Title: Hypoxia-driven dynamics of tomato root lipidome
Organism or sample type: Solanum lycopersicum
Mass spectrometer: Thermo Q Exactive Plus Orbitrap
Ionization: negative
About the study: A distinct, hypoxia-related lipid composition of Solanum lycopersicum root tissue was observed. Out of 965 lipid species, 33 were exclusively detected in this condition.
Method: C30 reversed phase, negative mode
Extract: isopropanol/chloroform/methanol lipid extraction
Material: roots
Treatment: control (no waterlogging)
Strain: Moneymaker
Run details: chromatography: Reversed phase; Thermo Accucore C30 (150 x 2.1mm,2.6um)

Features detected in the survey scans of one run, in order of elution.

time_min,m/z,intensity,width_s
22.98,156.9799,4.2e5,6
22.98,112.9803,1.5e5,9
22.98,197.9623,1.1e5,27
22.99,248.9601,4.0e5,19
22.99,113.0230,2.0e5,3
22.99,271.0159,1.9e5,27
22.99,929.7046,9.5e4,8
23.00,103.0385,1.1e5,9
23.02,113.9874,4.7e5,10
23.02,112.9802,1.4e5,8
23.04,116.9196,2.7e5,2
23.09,113.0232,1.2e5,5
23.14,103.0385,1.0e5,9
23.15,845.6509,4.6e5,10
23.17,112.9458,8.4e4,2
23.20,113.9875,3.2e5,3
23.21,146.9223,1.4e5,17
23.22,983.7315,8.0e4,8
23.23,116.9195,2.5e5,3
23.23,113.0225,1.5e5,2
23.23,991.7448,6.2e4,8
23.25,113.9248,1.8e5,4
23.26,113.9874,4.9e5,5
23.28,145.0494,2.4e5,30
23.28,726.6616,1.5e5,7
23.30,852.6475,1.7e5,10
23.30,112.9798,1.7e5,7
23.31,112.9449,1.7e5,5
23.32,117.9176,2.1e5,6
23.32,114.9326,2.0e5,6
23.32,113.0217,6.7e4,7
23.33,113.9248,3.5e5,5
23.33,160.9727,2.9e5,29
23.33,112.9801,2.0e5,10
23.33,114.9884,1.3e5,35
23.33,853.6501,9.7e4,11
23.33,134.9205,8.9e4,14
23.33,158.9673,6.5e4,15
23.35,113.0232,2.3e5,4
23.35,224.8797,1.3e5,13
23.35,911.6823,7.4e4,6
23.35,663.5725,6.4e4,10
23.35,317.0056,6.2e4,13
23.36,145.9255,6.8e4,16
23.37,160.9172,2.1e5,7
23.37,131.9143,1.3e5,28
23.38,158.9895,9.8e4,15
23.38,142.9277,3.0e5,9
23.38,189.9202,2.7e5,29
23.38,114.9326,2.4e5,10
23.39,117.9272,5.6e5,28
23.39,156.9799,4.6e5,21
23.39,117.9176,2.2e5,6
23.39,220.8769,2.0e5,14
23.39,213.9100,1.8e5,13
23.39,130.9276,1.5e5,14
23.39,221.8782,1.4e5,13
23.39,103.0385,1.3e5,27
23.39,136.8903,1.1e5,28
23.39,218.8773,1.0e5,13
23.39,162.8923,9.3e4,13
23.39,190.8874,9.2e4,13
23.39,806.6490,6.2e4,7
23.40,258.9006,4.4e5,12
23.40,113.9248,3.4e5,6
23.40,133.9222,3.3e5,14
23.40,222.8776,3.0e5,13
23.40,248.9601,2.9e5,9
23.40,101.9322,2.4e5,13
23.40,160.9172,2.2e5,9
23.40,219.8780,2.0e5,12
23.40,112.9456,1.8e5,5
23.40,216.8790,1.6e5,14
23.40,200.8580,1.5e5,13
23.40,271.0159,1.5e5,12
23.40,916.7009,1.3e5,6
23.40,145.9300,1.3e5,29
23.40,197.9623,1.3e5,10
23.40,738.6618,1.2e5,8
23.40,294.9501,1.2e5,9
23.40,259.9005,1.1e5,11
23.40,336.8554,9.8e4,12
23.40,334.8544,8.3e4,10
23.40,180.9722,8.2e4,16
23.40,160.8915,7.1e4,13
23.40,143.0337,6.9e4,144
23.40,156.8937,6.4e4,13
23.40,333.8558,6.3e4,12
23.40,160.9343,6.3e4,11
23.42,210.9157,1.0e5,14
23.42,290.8655,6.3e4,14
23.43,112.9808,1.7e5,8
23.50,134.8936,2.8e5,2
23.51,158.9895,9.3e4,12
23.52,117.9351,2.9e5,4
23.53,113.0229,1.8e5,4
23.54,212.8489,7.0e4,20
23.55,113.9874,5.6e5,7
23.55,145.0494,2.3e5,7
23.55,231.9312,2.0e5,32
23.56,112.9450,1.8e5,2
23.56,113.9248,2.3e5,2
23.62,871.6667,3.9e5,8
23.62,112.9804,1.5e5,14
23.63,113.9248,2.8e5,4
23.64,130.9276,1.4e5,8
23.66,156.9799,4.6e5,8
23.67,112.9460,1.2e5,8
23.67,294.9501,1.1e5,8
23.67,259.9004,9.5e4,8
23.67,317.0056,7.1e4,9
23.68,134.8933,3.5e5,4
23.68,112.9804,1.6e5,17
23.68,433.3685,6.5e4,14
23.69,113.9875,4.9e5,7
23.69,248.9601,2.4e5,9
23.69,117.9176,2.0e5,10
23.69,271.0159,1.8e5,9
23.70,197.9623,9.2e4,8
23.72,158.9897,7.8e4,8
23.73,113.0237,1.2e5,3
23.73,806.6490,6.4e4,6
23.74,852.6388,7.7e4,7
23.74,997.7475,6.7e4,7
23.75,113.0226,1.2e5,2
23.77,738.6618,2.2e5,9
23.81,871.6666,4.0e5,8
23.82,146.9221,1.6e5,36
23.85,113.9874,3.4e5,6
23.88,113.0226,1.6e5,3
23.90,116.9196,3.6e5,4
23.90,113.9248,1.6e5,5
23.91,828.6488,1.8e5,8
23.93,142.9277,2.1e5,5
23.95,613.5563,1.1e5,9
23.95,158.9896,9.6e4,10
23.97,248.9601,5.2e5,19
23.97,156.9799,3.9e5,8
23.98,113.9248,3.1e5,5
23.98,180.9722,1.0e5,23
23.99,112.9461,1.6e5,3
24.00,942.7164,1.8e5,10
24.00,227.9814,7.9e4,20
24.01,280.8981,9.9e4,19
24.02,145.9255,7.5e4,22
24.03,113.9248,3.5e5,4
24.03,271.0159,2.5e5,22
24.03,112.9800,2.3e5,17
24.03,112.9451,2.0e5,11
24.03,219.8780,1.8e5,23
24.03,128.9582,9.7e4,84
24.03,190.8874,9.2e4,23
24.03,134.9204,8.4e4,16
24.03,257.9083,7.6e4,15
24.03,187.8879,7.1e4,23
24.04,173.0809,4.9e5,10
24.04,159.0651,3.7e5,8
24.04,142.9277,3.3e5,15
24.04,131.0336,3.1e5,10
24.04,222.8776,3.0e5,23
24.04,117.0178,2.4e5,11
24.04,128.0339,2.2e5,15
24.04,228.9053,2.2e5,42
24.04,220.8769,1.9e5,23
24.04,112.9805,1.9e5,22
24.04,113.0221,1.6e5,5
24.04,145.0858,1.6e5,8
24.04,197.9623,1.5e5,22
24.04,131.0700,1.2e5,16
24.04,221.8782,1.1e5,23
24.04,129.0180,1.0e5,887
24.04,290.8655,9.7e4,19
24.04,185.0810,9.0e4,237
24.04,143.0337,8.0e4,122
24.04,112.9976,7.1e4,12
24.04,117.0543,7.1e4,28
24.04,159.8928,6.7e4,24
24.04,130.0496,6.6e4,9
24.06,130.9276,1.4e5,25
24.06,134.0459,1.2e5,9
24.06,158.9896,9.7e4,18
24.06,214.9086,8.5e4,21
24.06,171.0652,8.5e4,107
24.06,157.0495,8.4e4,117
24.06,116.0338,8.0e4,16
24.06,333.8557,7.7e4,21
24.06,319.8725,6.2e4,15
24.06,288.8647,6.2e4,17
24.08,134.8934,3.7e5,7
24.08,213.9100,2.5e5,22
24.08,189.9202,2.4e5,26
24.08,113.0234,2.1e5,5
24.08,186.1127,8.8e4,698
24.10,118.9228,3.5e5,19
24.10,156.8937,6.2e4,23
24.12,117.9176,2.5e5,23
24.12,210.9157,1.4e5,22
24.12,158.9680,6.3e4,17
24.14,160.9172,2.8e5,23
24.14,101.9322,2.4e5,23
24.14,216.8789,1.6e5,23
24.14,131.9143,1.4e5,24
24.14,336.8554,1.2e5,23
24.14,145.9300,1.2e5,25
24.14,224.8797,1.2e5,23
24.14,162.8923,1.0e5,23
24.14,334.8545,9.4e4,19
24.14,118.9351,8.1e4,23
24.14,146.9264,8.0e4,22
24.16,160.8915,7.0e4,17
24.16,176.9122,6.5e4,13
24.18,156.9799,5.0e5,18
24.18,149.9356,4.2e5,206
24.18,113.9248,4.1e5,13
24.18,133.9223,3.3e5,24
24.18,114.9326,2.6e5,25
24.18,100.9244,1.9e5,24
24.18,317.0056,9.8e4,21
24.19,258.9006,5.2e5,22
24.19,134.8933,4.6e5,13
24.19,200.8581,2.0e5,21
24.19,136.8903,1.6e5,22
24.19,118.9254,1.6e5,24
24.19,294.9501,1.5e5,22
24.19,114.9884,1.5e5,29
24.19,259.9004,1.2e5,19
24.19,330.8567,8.0e4,20
24.19,338.8574,6.5e4,20
24.20,218.8773,1.1e5,22
24.21,113.0228,2.1e5,3
24.23,117.9349,5.4e5,7
24.24,112.9802,2.1e5,11
24.24,112.9458,1.9e5,13
24.24,212.8489,7.7e4,19
24.25,112.9807,2.1e5,2
24.26,138.0184,1.5e5,67
24.28,113.0230,2.1e5,8
24.29,112.9808,1.7e5,5
24.31,146.9223,1.6e5,33
24.31,752.6770,1.4e5,6
24.31,112.9446,1.4e5,3
24.35,885.6822,4.7e5,7
24.37,873.6821,4.6e5,7
24.41,113.9874,3.9e5,3
24.41,116.9197,2.7e5,2
24.44,859.6664,2.2e5,6
24.44,134.8933,2.0e5,4
24.44,128.0339,1.1e5,349
24.45,665.5878,3.7e5,8
24.46,112.9461,1.1e5,3
24.48,142.9277,1.6e5,6
24.52,112.9801,2.0e5,15
24.52,112.9448,2.0e5,8
24.52,158.9896,1.0e5,12
24.54,117.9350,5.2e5,8
24.54,113.9248,3.0e5,6
24.54,740.6774,7.5e4,7
24.54,338.8575,7.2e4,22
24.56,258.9006,5.6e5,32
24.56,114.9326,2.2e5,10
24.56,117.9176,1.9e5,12
24.56,130.9277,1.4e5,32
24.56,330.8567,9.0e4,32
24.58,142.9277,2.7e5,6
24.58,113.0227,2.4e5,4
24.58,134.9204,6.5e4,11
24.58,274.8957,6.4e4,24
24.59,146.9264,7.0e4,33
24.59,158.9896,8.8e4,2
24.61,112.9449,1.9e5,5
24.63,239.0593,6.4e4,6
24.64,235.0846,9.1e4,271
24.65,113.0229,2.4e5,7
24.65,973.7471,6.4e4,5
24.65,127.0386,6.4e4,65
24.67,112.9804,2.3e5,18
24.72,627.5720,9.8e4,9
24.72,228.9936,9.2e4,415
24.72,112.9975,6.3e4,15
24.73,112.9873,2.0e5,13
24.73,335.8558,8.1e4,23
24.75,113.9248,3.4e5,11
24.75,121.0281,1.6e5,88
24.75,100.9446,6.4e4,25
24.76,117.9272,5.4e5,36
24.76,133.9222,2.9e5,29
24.76,112.9455,2.1e5,11
24.76,160.9781,1.1e5,37
24.76,147.9199,9.4e4,201
24.76,256.9060,6.6e4,22
24.78,156.9799,4.4e5,86
24.78,118.9228,3.2e5,21
24.78,160.9172,2.7e5,30
24.78,160.9727,2.5e5,37
24.78,117.9176,2.3e5,23
24.78,200.8581,2.3e5,21
24.78,112.9808,2.2e5,8
24.78,131.9143,1.5e5,34
24.78,210.9157,1.4e5,31
24.78,118.9254,1.4e5,35
24.78,334.8544,1.1e5,32
24.78,145.9300,1.0e5,35
24.78,118.9351,8.9e4,34
24.78,134.9204,6.9e4,21
24.79,114.9326,2.4e5,26
24.79,113.0236,2.4e5,7
24.79,101.9322,2.2e5,34
24.79,103.0385,1.3e5,136
24.79,214.9086,6.5e4,32
24.81,176.9122,6.5e4,16
24.82,112.9803,2.0e5,16
24.82,145.9255,6.5e4,34
24.86,885.6821,2.9e5,6
24.86,873.6826,1.0e5,7
24.86,433.3684,8.2e4,37
24.87,117.9350,4.6e5,8
24.91,149.9356,4.2e5,169
24.91,271.0159,3.5e5,29
24.91,294.9501,2.8e5,14
24.91,197.9623,2.1e5,18
24.91,158.9896,1.1e5,68
24.91,196.9210,7.2e4,232
24.92,112.9445,2.1e5,9
24.92,180.9721,1.2e5,33
24.92,290.8655,1.1e5,31
24.92,100.9446,7.1e4,7
24.92,319.8724,6.8e4,15
24.94,228.9053,2.0e5,33
24.94,280.8981,1.3e5,9
24.94,142.9277,2.8e5,24
24.94,227.9813,9.0e4,31
24.94,288.8647,6.8e4,22
24.95,133.9222,2.9e5,6
24.95,213.9100,2.5e5,31
24.95,317.0056,9.3e4,31
24.95,333.8557,9.2e4,32
24.97,113.0227,2.4e5,13
24.97,336.8554,1.5e5,32
24.97,259.9004,1.3e5,32
24.99,112.9807,2.1e5,4
24.99,148.9176,8.7e4,251
24.99,299.9189,7.3e4,33
25.00,112.9803,2.0e5,10
25.04,722.4708,6.2e4,5
25.09,239.0593,1.5e5,5
25.09,313.0785,1.2e5,4
25.10,136.8903,2.1e5,67
25.10,112.9800,1.9e5,7
25.10,146.9222,1.5e5,40
25.10,165.0398,9.4e4,4
25.12,116.9196,3.5e5,3
25.12,113.0238,1.5e5,3
25.16,146.9222,1.3e5,31
25.17,899.6983,1.5e5,5
25.17,112.9459,1.3e5,4
25.19,219.8780,2.3e5,9
25.19,220.8769,2.3e5,10
25.19,224.8797,1.2e5,10
25.19,190.8874,1.2e5,8
25.20,222.8776,3.4e5,9
25.20,216.8790,1.9e5,9
25.20,218.8773,1.2e5,9
25.20,187.8879,7.4e4,9
25.20,188.8869,7.2e4,10
25.20,184.8889,6.9e4,9
25.20,284.8669,6.6e4,8
25.22,287.8660,6.7e4,27
25.23,112.9803,1.9e5,14
25.23,113.0241,1.2e5,5
25.26,112.9449,2.0e5,10
25.26,294.9501,1.9e5,12
25.26,182.9877,1.3e5,508
25.28,887.6978,3.4e5,6
25.31,112.9803,1.9e5,13
25.32,113.0226,2.3e5,7
25.34,138.0183,1.7e5,54
25.35,133.9222,2.6e5,139
25.35,250.1446,7.2e4,524
25.37,112.9808,2.3e5,11
25.37,338.8575,6.9e4,25
25.40,112.9801,2.3e5,12
25.40,334.8545,1.2e5,25
25.40,158.9676,6.3e4,11
25.40,146.9264,6.3e4,26
25.42,112.9456,2.1e5,6
25.42,117.9176,1.9e5,28
25.42,113.0238,1.8e5,6
25.42,317.0056,1.0e5,24
25.42,214.9086,6.6e4,24
25.43,134.9204,6.4e4,12
25.45,332.8548,7.2e4,25
25.46,113.9248,2.9e5,34
25.46,213.9100,2.6e5,25
25.46,200.8581,2.2e5,25
25.46,113.0224,2.1e5,4
25.46,197.9623,1.9e5,24
25.46,259.9004,1.2e5,25
25.48,290.8655,1.0e5,25
25.48,335.8558,8.6e4,17
25.49,256.9060,7.1e4,25
